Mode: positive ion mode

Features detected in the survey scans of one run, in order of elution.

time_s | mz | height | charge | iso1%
912 | 215.127 | 1.3e1 | - | -
912 | 599.537 | 1.1e1 | - | -
912 | 182.195 | 1.0e1 | - | -
912 | 288.906 | 1.0e1 | - | -
913 | 578.568 | 4.1e1 | - | -
913 | 554.560 | 3.8e1 | - | -
913 | 634.627 | 3.5e1 | - | -
913 | 492.458 | 2.2e1 | - | -
913 | 207.019 | 2.1e1 | - | -
913 | 498.512 | 2.1e1 | - | -
913 | 678.684 | 2.0e1 | - | -
913 | 509.487 | 1.9e1 | - | -
913 | 522.510 | 4.6e1 | - | -
913 | 552.549 | 4.5e1 | - | -
913 | 606.594 | 3.6e1 | - | -
913 | 577.558 | 2.6e1 | - | -
913 | 494.464 | 2.3e1 | - | -
913 | 638.663 | 2.0e1 | 1 | 66
913 | 573.532 | 1.3e1 | - | -
913 | 124.971 | 1.1e1 | - | -
913 | 188.985 | 9.3e0 | - | -
914 | 110.018 | 4.4e1 | - | -
914 | 564.554 | 4.3e1 | - | -
914 | 592.580 | 4.2e1 | - | -
914 | 553.544 | 1.9e1 | - | -
914 | 561.529 | 1.7e1 | - | -
914 | 661.663 | 1.5e1 | - | -
914 | 112.701 | 1.5e1 | - | -
914 | 580.583 | 3.8e1 | - | -
914 | 636.647 | 3.6e1 | - | -
914 | 508.493 | 3.5e1 | - | -
914 | 618.607 | 3.4e1 | - | -
914 | 582.595 | 2.8e1 | - | -
914 | 146.982 | 2.5e1 | - | -
914 | 482.482 | 2.4e1 | - | -
914 | 241.887 | 2.4e1 | 1 | 25
914 | 547.505 | 1.7e1 | - | -
914 | 603.421 | 1.6e1 | - | -
914 | 111.281 | 1.3e1 | - | -
914 | 502.451 | 1.1e1 | - | -
915 | 568.579 | 3.3e1 | - | -
915 | 616.577 | 2.8e1 | - | -
915 | 537.527 | 2.1e1 | - | -
915 | 525.537 | 1.8e1 | - | -
915 | 544.481 | 1.8e1 | - | -
915 | 137.968 | 1.6e1 | - | -
915 | 507.464 | 1.6e1 | - | -
915 | 692.698 | 1.6e1 | - | -
915 | 186.146 | 1.3e1 | - | -
915 | 441.305 | 1.2e1 | - | -
915 | 101.508 | 5.0e1 | - | -
915 | 522.504 | 4.9e1 | - | -
915 | 566.571 | 4.8e1 | - | -
915 | 526.533 | 3.9e1 | - | -
915 | 494.473 | 3.2e1 | - | -
915 | 551.544 | 2.7e1 | - | -
915 | 518.463 | 2.2e1 | - | -
915 | 644.613 | 2.2e1 | - | -
915 | 563.539 | 2.0e1 | - | -
915 | 244.895 | 1.7e1 | - | -
915 | 597.615 | 1.6e1 | - | -
915 | 584.509 | 1.6e1 | - | -
915 | 473.344 | 1.2e1 | - | -
915 | 519.482 | 1.0e1 | - | -
916 | 548.523 | 4.2e1 | - | -
916 | 512.522 | 3.3e1 | 1 | 42
916 | 588.554 | 3.3e1 | - | -
916 | 549.531 | 2.4e1 | - | -
916 | 422.351 | 1.8e1 | - | -
916 | 611.631 | 1.2e1 | - | -
916 | 154.969 | 1.4e1 | - | -
917 | 606.604 | 4.4e1 | - | -
917 | 506.478 | 3.1e1 | - | -
917 | 117.962 | 2.9e1 | - | -
917 | 114.016 | 2.8e1 | - | -
917 | 472.337 | 2.7e1 | - | -
917 | 140.965 | 2.5e1 | - | -
917 | 518.475 | 1.5e1 | - | -
917 | 622.631 | 4.1e1 | - | -
917 | 590.574 | 4.0e1 | - | -
917 | 508.486 | 3.8e1 | - | -
917 | 618.599 | 3.7e1 | - | -
917 | 142.988 | 3.7e1 | - | -
917 | 630.600 | 2.6e1 | - | -
917 | 480.446 | 2.2e1 | - | -
917 | 656.614 | 1.8e1 | - | -
918 | 510.506 | 4.4e1 | - | -
918 | 245.880 | 3.8e1 | - | -
918 | 621.617 | 2.3e1 | - | -
918 | 286.917 | 1.9e1 | - | -
918 | 111.914 | 9.7e0 | - | -
918 | 559.136 | 5.3e1 | - | -
918 | 223.991 | 5.2e1 | - | -
918 | 566.558 | 4.3e1 | - | -
918 | 574.543 | 3.5e1 | - | -
918 | 637.651 | 2.5e1 | - | -
918 | 565.556 | 2.4e1 | - | -
918 | 674.670 | 2.2e1 | - | -
918 | 686.640 | 1.6e1 | - | -
918 | 927.250 | 1.6e1 | - | -
919 | 165.993 | 5.3e1 | - | -
919 | 534.500 | 3.8e1 | - | -
919 | 633.604 | 2.4e1 | - | -
919 | 670.634 | 1.7e1 | - | -
919 | 594.593 | 4.9e1 | - | -
919 | 606.590 | 3.5e1 | - | -
919 | 633.618 | 2.6e1 | - | -
919 | 579.579 | 2.4e1 | - | -
919 | 567.572 | 2.3e1 | - | -
919 | 715.194 | 2.2e1 | - | -
919 | 625.648 | 2.0e1 | - | -
919 | 102.129 | 2.0e1 | - | -
919 | 619.605 | 1.7e1 | - | -
919 | 247.875 | 1.0e1 | - | -
920 | 113.967 | 3.1e1 | - | -
920 | 518.476 | 1.8e1 | - | -
920 | 728.724 | 1.6e1 | - | -
920 | 546.499 | 3.0e1 | - | -
920 | 512.529 | 2.7e1 | - | -
920 | 498.510 | 2.4e1 | - | -
920 | 167.990 | 2.1e1 | - | -
920 | 509.498 | 1.8e1 | - | -
920 | 927.230 | 1.7e1 | - | -
920 | 559.504 | 1.3e1 | - | -
920 | 514.541 | 1.3e1 | - | -
920 | 124.963 | 1.3e1 | - | -
921 | 576.553 | 5.1e1 | - | -
921 | 574.532 | 3.9e1 | - | -
921 | 553.558 | 2.3e1 | - | -
921 | 313.909 | 2.2e1 | - | -
921 | 535.506 | 2.1e1 | - | -
921 | 527.541 | 1.9e1 | - | -
921 | 244.888 | 1.4e1 | - | -
921 | 696.658 | 1.2e1 | - | -
921 | 672.656 | 2.6e1 | - | -
921 | 688.680 | 2.6e1 | - | -
921 | 702.696 | 2.1e1 | - | -
921 | 100.957 | 2.0e1 | - | -
921 | 561.524 | 1.7e1 | - | -
922 | 604.582 | 4.8e1 | 1 | 55
922 | 620.614 | 4.5e1 | - | -
922 | 664.672 | 3.1e1 | - | -
922 | 586.531 | 2.6e1 | - | -
922 | 593.588 | 2.3e1 | - | -
922 | 635.629 | 2.0e1 | - | -
922 | 598.645 | 1.9e1 | - | -
922 | 505.257 | 1.7e1 | - | -
922 | 544.488 | 1.6e1 | - | -
922 | 182.196 | 1.4e1 | - | -
922 | 183.966 | 1.2e1 | - | -
922 | 730.727 | 1.0e1 | - | -
922 | 610.628 | 3.5e1 | - | -
922 | 658.626 | 2.9e1 | - | -
922 | 549.518 | 2.7e1 | - | -
922 | 551.540 | 2.6e1 | - | -
922 | 692.619 | 2.5e1 | - | -
922 | 684.650 | 1.8e1 | - | -
922 | 589.555 | 1.6e1 | - | -
922 | 163.998 | 1.3e1 | - | -
922 | 455.278 | 1.2e1 | - | -
923 | 576.545 | 4.4e1 | 1 | 56
923 | 537.521 | 2.6e1 | - | -
923 | 628.593 | 2.0e1 | - | -
923 | 555.576 | 1.8e1 | - | -
923 | 102.505 | 1.0e1 | - | -
923 | 562.540 | 4.7e1 | - | -
923 | 616.577 | 3.9e1 | - | -
923 | 508.493 | 3.7e1 | - | -
923 | 650.661 | 3.4e1 | - | -
923 | 496.491 | 3.3e1 | - | -
923 | 644.622 | 3.1e1 | - | -
923 | 674.663 | 2.9e1 | - | -
923 | 609.618 | 2.6e1 | - | -
923 | 229.144 | 2.1e1 | - | -
923 | 217.106 | 1.1e1 | - | -
923 | 178.993 | 1.0e1 | - | -
924 | 548.526 | 5.2e1 | - | -
924 | 606.598 | 4.7e1 | - | -
924 | 630.597 | 2.9e1 | - | -
924 | 676.672 | 2.7e1 | - | -
924 | 286.909 | 2.5e1 | - | -
924 | 100.961 | 2.4e1 | - | -
924 | 927.252 | 2.1e1 | - | -
924 | 156.992 | 1.8e1 | - | -
924 | 125.971 | 1.5e1 | - | -
924 | 136.022 | 1.1e1 | - | -
924 | 524.528 | 4.8e1 | - | -
924 | 494.465 | 2.7e1 | - | -
924 | 631.609 | 1.8e1 | - | -
924 | 301.145 | 1.4e1 | - | -
924 | 306.901 | 1.0e1 | - | -
925 | 592.579 | 4.6e1 | - | -
925 | 646.625 | 4.4e1 | - | -
925 | 632.626 | 3.9e1 | 1 | 51
925 | 565.548 | 3.2e1 | - | -
925 | 660.653 | 3.2e1 | - | -
925 | 553.553 | 2.9e1 | - | -
925 | 639.658 | 2.0e1 | - | -
925 | 419.314 | 1.3e1 | - | -
925 | 109.522 | 1.3e1 | - | -
925 | 659.627 | 1.3e1 | - | -
925 | 101.966 | 1.2e1 | - | -
925 | 647.438 | 1.1e1 | - | -
925 | 594.603 | 5.1e1 | - | -
925 | 554.573 | 4.7e1 | - | -
925 | 540.553 | 4.3e1 | - | -
925 | 565.560 | 3.1e1 | - | -
925 | 158.969 | 2.4e1 | - | -
926 | 526.532 | 3.8e1 | - | -
926 | 602.563 | 3.7e1 | 1 | 56
926 | 624.655 | 3.7e1 | - | -
926 | 512.517 | 3.4e1 | - | -
926 | 520.495 | 3.1e1 | - | -
926 | 471.336 | 2.9e1 | - | -
926 | 623.637 | 2.6e1 | - | -
926 | 652.674 | 2.4e1 | - | -
926 | 528.558 | 2.3e1 | - | -
926 | 514.543 | 2.3e1 | - | -
926 | 535.506 | 2.1e1 | - | -
926 | 454.444 | 1.5e1 | - | -
926 | 111.693 | 1.3e1 | - | -
926 | 478.439 | 1.1e1 | - | -
926 | 509.499 | 2.3e1 | - | -
926 | 661.657 | 2.2e1 | - | -
926 | 587.545 | 1.9e1 | - | -
926 | 113.518 | 1.7e1 | - | -
926 | 456.450 | 1.4e1 | - | -
926 | 341.909 | 1.1e1 | - | -
926 | 531.273 | 1.0e1 | - | -
927 | 554.565 | 4.4e1 | - | -
927 | 596.616 | 3.9e1 | - | -
927 | 579.568 | 3.1e1 | - | -
927 | 468.462 | 1.7e1 | - | -
927 | 142.990 | 4.1e1 | - | -
927 | 110.019 | 3.8e1 | - | -
927 | 574.538 | 3.6e1 | - | -
927 | 572.517 | 2.6e1 | - | -
927 | 621.616 | 2.6e1 | - | -
927 | 138.982 | 2.5e1 | - | -
927 | 521.501 | 1.8e1 | - | -
927 | 601.544 | 1.8e1 | - | -
927 | 167.990 | 1.8e1 | - | -
927 | 105.957 | 1.2e1 | - | -
927 | 187.988 | 1.1e1 | - | -
928 | 614.572 | 3.5e1 | - | -
928 | 482.476 | 2.4e1 | - | -
928 | 651.667 | 2.3e1 | - | -
928 | 518.473 | 2.0e1 | - | -
929 | 617.585 | 2.2e1 | - | -
929 | 607.613 | 2.2e1 | - | -
929 | 659.643 | 1.6e1 | - | -
929 | 639.142 | 1.4e1 | - | -
929 | 157.088 | 1.0e1 | - | -
929 | 548.516 | 5.0e1 | 1 | 55
929 | 666.688 | 2.4e1 | - | -
929 | 663.670 | 2.4e1 | - | -
929 | 575.536 | 2.2e1 | - | -
929 | 516.456 | 1.5e1 | - | -
929 | 682.615 | 1.3e1 | - | -
929 | 178.998 | 1.0e1 | - | -
930 | 520.484 | 3.8e1 | - | -
930 | 551.542 | 3.8e1 | - | -
930 | 539.537 | 3.0e1 | - | -
930 | 567.575 | 2.9e1 | - | -
930 | 471.319 | 2.7e1 | - | -
930 | 619.598 | 2.3e1 | - | -
930 | 542.572 | 2.0e1 | - | -
930 | 483.472 | 1.2e1 | - | -
930 | 563.536 | 3.1e1 | - | -
930 | 245.880 | 3.0e1 | - | -
930 | 692.689 | 2.4e1 | - | -
930 | 716.719 | 1.8e1 | - | -
930 | 515.360 | 1.6e1 | - | -
930 | 493.457 | 1.3e1 | - | -
930 | 100.955 | 1.2e1 | - | -
930 | 721.583 | 1.0e1 | - | -
931 | 608.621 | 5.0e1 | - | -
931 | 620.622 | 4.7e1 | - | -
931 | 624.649 | 4.3e1 | - | -
931 | 560.524 | 4.3e1 | - | -
931 | 644.612 | 3.5e1 | - | -
931 | 526.540 | 3.2e1 | - | -
931 | 649.646 | 2.6e1 | - | -
931 | 690.703 | 2.4e1 | - | -
931 | 647.630 | 2.1e1 | - | -
931 | 684.659 | 1.3e1 | - | -
931 | 744.741 | 1.2e1 | - | -
931 | 207.015 | 1.0e1 | - | -
931 | 622.628 | 4.8e1 | - | -
931 | 600.557 | 3.0e1 | - | -
931 | 660.640 | 2.8e1 | - | -
931 | 100.959 | 2.1e1 | - | -
931 | 663.655 | 2.1e1 | - | -
931 | 492.465 | 1.5e1 | - | -
931 | 136.025 | 1.0e1 | - | -
932 | 453.780 | 2.6e1 | - | -
932 | 714.683 | 2.1e1 | - | -
932 | 113.965 | 1.9e1 | - | -
932 | 547.498 | 1.8e1 | - | -
932 | 441.299 | 1.7e1 | - | -
932 | 573.518 | 1.6e1 | - | -
932 | 698.658 | 1.6e1 | - | -
932 | 533.502 | 1.1e1 | - | -
932 | 510.500 | 4.8e1 | 1 | 42
932 | 602.566 | 4.2e1 | - | -
932 | 677.685 | 2.8e1 | - | -
932 | 614.558 | 2.6e1 | - | -
932 | 528.544 | 1.7e1 | - | -
932 | 509.500 | 1.4e1 | - | -
932 | 712.683 | 1.1e1 | - | -
933 | 138.980 | 2.2e1 | - | -
933 | 241.891 | 2.2e1 | - | -
933 | 701.676 | 1.8e1 | - | -
933 | 468.463 | 1.6e1 | - | -
933 | 659.628 | 1.5e1 | - | -
933 | 540.557 | 5.2e1 | - | -
933 | 628.588 | 3.4e1 | - | -
933 | 690.690 | 2.8e1 | - | -
933 | 532.484 | 2.4e1 | - | -
933 | 117.961 | 2.1e1 | - | -
933 | 103.957 | 2.0e1 | - | -
933 | 224.997 | 1.7e1 | - | -
933 | 621.446 | 1.1e1 | - | -
934 | 610.627 | 3.8e1 | - | -
934 | 624.629 | 3.7e1 | - | -
934 | 702.691 | 2.2e1 | - | -
934 | 561.533 | 2.1e1 | - | -
934 | 215.131 | 1.8e1 | - | -
934 | 632.618 | 4.8e1 | - | -
934 | 142.992 | 3.5e1 | - | -
934 | 704.708 | 2.0e1 | - | -
934 | 617.418 | 1.7e1 | - | -
934 | 492.456 | 1.4e1 | - | -
935 | 596.609 | 3.8e1 | - | -
935 | 586.545 | 2.8e1 | - | -
935 | 286.906 | 2.3e1 | - | -
935 | 670.623 | 2.0e1 | - | -
935 | 543.570 | 1.6e1 | - | -
935 | 559.385 | 1.2e1 | - | -
935 | 478.442 | 1.1e1 | - | -
935 | 124.089 | 9.2e0 | - | -
935 | 634.627 | 5.1e1 | - | -
935 | 494.473 | 2.8e1 | - | -
935 | 625.643 | 2.6e1 | - | -
935 | 609.621 | 2.4e1 | - | -
935 | 688.679 | 2.3e1 | - | -
935 | 113.521 | 1.0e1 | - | -
936 | 537.526 | 3.0e1 | - | -
936 | 630.606 | 2.9e1 | - | -
936 | 525.526 | 2.4e1 | - | -
936 | 673.646 | 2.3e1 | - | -
936 | 273.164 | 1.7e1 | - | -
936 | 529.549 | 1.4e1 | - | -
936 | 102.132 | 1.2e1 | - | -
936 | 632.607 | 4.5e1 | - | -
936 | 662.661 | 4.5e1 | - | -
936 | 553.557 | 3.3e1 | - | -
936 | 664.684 | 3.2e1 | - | -
936 | 441.293 | 2.0e1 | - | -
936 | 686.666 | 1.9e1 | - | -
936 | 137.964 | 1.1e1 | - | -
937 | 646.635 | 4.5e1 | - | -
937 | 660.650 | 4.3e1 | - | -
937 | 650.664 | 4.3e1 | - | -
937 | 621.628 | 3.0e1 | - | -
937 | 672.643 | 2.8e1 | - | -
937 | 413.274 | 2.6e1 | - | -
937 | 589.563 | 2.1e1 | - | -
937 | 684.650 | 2.0e1 | - | -
937 | 612.650 | 1.9e1 | 1 | 63
937 | 533.486 | 1.6e1 | - | -
937 | 598.442 | 1.1e1 | - | -
937 | 697.641 | 1.0e1 | - | -
937 | 519.481 | 1.0e1 | - | -
937 | 607.602 | 3.1e1 | - | -
937 | 549.523 | 2.8e1 | - | -
937 | 605.589 | 2.6e1 | - | -
937 | 597.618 | 2.5e1 | - | -
937 | 229.144 | 2.0e1 | - | -
937 | 612.539 | 2.0e1 | - | -
937 | 661.455 | 1.9e1 | - | -
937 | 497.495 | 1.3e1 | - | -
937 | 207.022 | 1.1e1 | - | -
938 | 482.467 | 2.4e1 | - | -
938 | 666.678 | 2.3e1 | - | -
938 | 453.793 | 1.9e1 | - | -
938 | 653.688 | 1.4e1 | - | -
938 | 256.919 | 1.3e1 | - | -
938 | 109.521 | 1.2e1 | - | -
938 | 610.630 | 5.2e1 | - | -
938 | 115.968 | 3.5e1 | - | -
938 | 595.595 | 3.2e1 | - | -
938 | 614.578 | 2.9e1 | - | -
938 | 665.670 | 2.2e1 | - | -
938 | 702.703 | 2.1e1 | - | -
938 | 507.266 | 2.0e1 | - | -
938 | 507.475 | 1.2e1 | - | -
938 | 149.020 | 1.0e1 | - | -
939 | 616.589 | 4.3e1 | - | -
939 | 676.666 | 3.1e1 | - | -
